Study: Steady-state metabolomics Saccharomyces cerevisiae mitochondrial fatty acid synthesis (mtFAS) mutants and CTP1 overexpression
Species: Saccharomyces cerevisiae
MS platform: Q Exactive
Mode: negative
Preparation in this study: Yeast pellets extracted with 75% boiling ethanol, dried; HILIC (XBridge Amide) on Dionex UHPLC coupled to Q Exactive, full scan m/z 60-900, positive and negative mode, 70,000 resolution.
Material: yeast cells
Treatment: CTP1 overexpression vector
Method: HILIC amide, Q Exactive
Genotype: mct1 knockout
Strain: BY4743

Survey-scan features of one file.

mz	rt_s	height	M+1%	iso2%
182.047	109	4.4e6	-	-
159.031	109	4.4e6	-	-
158.047	109	4.4e6	-	-
170.047	109	4.2e6	-	-
117.021	109	3.7e6	-	-
351.184	110	2.0e7	19	-
533.080	110	3.8e6	-	-
433.155	110	2.1e7	26	-
373.045	110	1.9e7	32	21
279.233	110	1.3e7	17	-
417.322	110	1.2e7	28	-
299.026	110	1.2e7	-	-
695.453	110	1.0e7	42	26
301.166	110	8.2e6	17	-
267.232	110	7.2e6	-	-
611.525	110	7.1e6	41	-
241.056	110	5.1e6	-	-
211.134	110	4.9e6	-	-
613.541	110	4.1e6	-	-
461.186	110	4.1e6	-	-
628.469	110	9.8e6	49	-
240.058	110	5.5e6	-	-
613.338	110	4.7e6	-	-
630.484	110	4.2e6	63	-
224.032	110	4.0e6	-	-
615.353	110	3.7e6	-	-
284.223	111	3.7e6	-	-
267.196	111	1.3e7	-	-
82.030	111	5.0e6	-	-
312.218	111	3.9e6	-	-
318.254	111	8.0e6	33	-
292.228	111	4.9e6	-	-
224.027	112	1.6e7	-	-
225.025	112	1.2e7	-	-
285.207	112	1.1e7	19	-
283.191	112	8.1e6	-	-
255.247	112	5.6e6	-	-
251.201	112	5.0e6	-	-
294.244	112	4.7e6	-	-
341.269	112	4.5e6	28	-
279.123	112	4.2e6	-	-
683.416	112	3.8e6	-	-
110.976	112	7.1e6	-	-
171.103	112	5.6e6	-	-
228.205	113	2.1e7	-	-
435.251	113	3.6e6	-	-
449.173	113	2.1e7	28	37
239.202	113	8.9e6	-	-
241.217	113	7.8e6	25	-
74.160	113	6.4e6	-	-
513.122	113	6.4e6	-	-
431.316	113	3.7e6	-	-
477.181	113	5.3e6	-	-
641.405	114	1.5e7	51	11
374.045	114	7.1e6	-	-
430.195	114	5.7e6	-	-
335.152	114	5.6e6	-	-
445.186	114	4.8e6	-	-
432.288	114	4.7e6	36	-
727.442	114	4.2e6	28	-
213.186	114	4.9e6	-	-
134.895	115	7.1e6	-	-
295.228	116	1.3e7	-	-
261.016	116	4.8e6	-	-
431.184	116	2.1e7	-	-
613.374	116	2.0e7	40	9
639.404	116	1.2e7	35	-
225.062	116	7.0e6	-	-
134.895	117	1.4e7	-	-
110.976	117	1.2e7	-	-
110.958	117	7.9e6	-	-
126.905	117	7.4e6	-	-
385.178	117	1.9e7	19	-
129.056	117	1.7e7	8	-
221.155	117	1.6e7	14	-
355.168	117	1.4e7	-	-
149.010	117	7.4e6	-	-
429.300	117	3.9e6	31	-
421.155	117	1.8e7	18	33
549.075	117	5.2e6	28	-
343.285	117	4.4e6	-	-
432.189	117	4.0e6	-	-
323.223	117	4.0e6	-	-
448.174	117	3.8e6	-	-
403.189	118	1.8e7	20	-
225.008	118	1.2e7	-	-
234.001	118	1.2e7	-	-
326.093	118	9.2e6	-	-
185.155	118	5.3e6	-	-
158.061	118	5.0e6	-	-
223.061	119	6.8e6	13	-
441.337	119	9.9e6	-	-
215.165	119	3.8e6	-	-
90.010	120	1.6e7	-	-
89.015	120	7.6e6	-	-
585.343	120	1.1e7	41	-
351.184	120	8.3e6	-	-
134.895	120	6.0e6	-	-
135.046	120	4.6e6	-	-
121.030	120	4.5e6	-	-
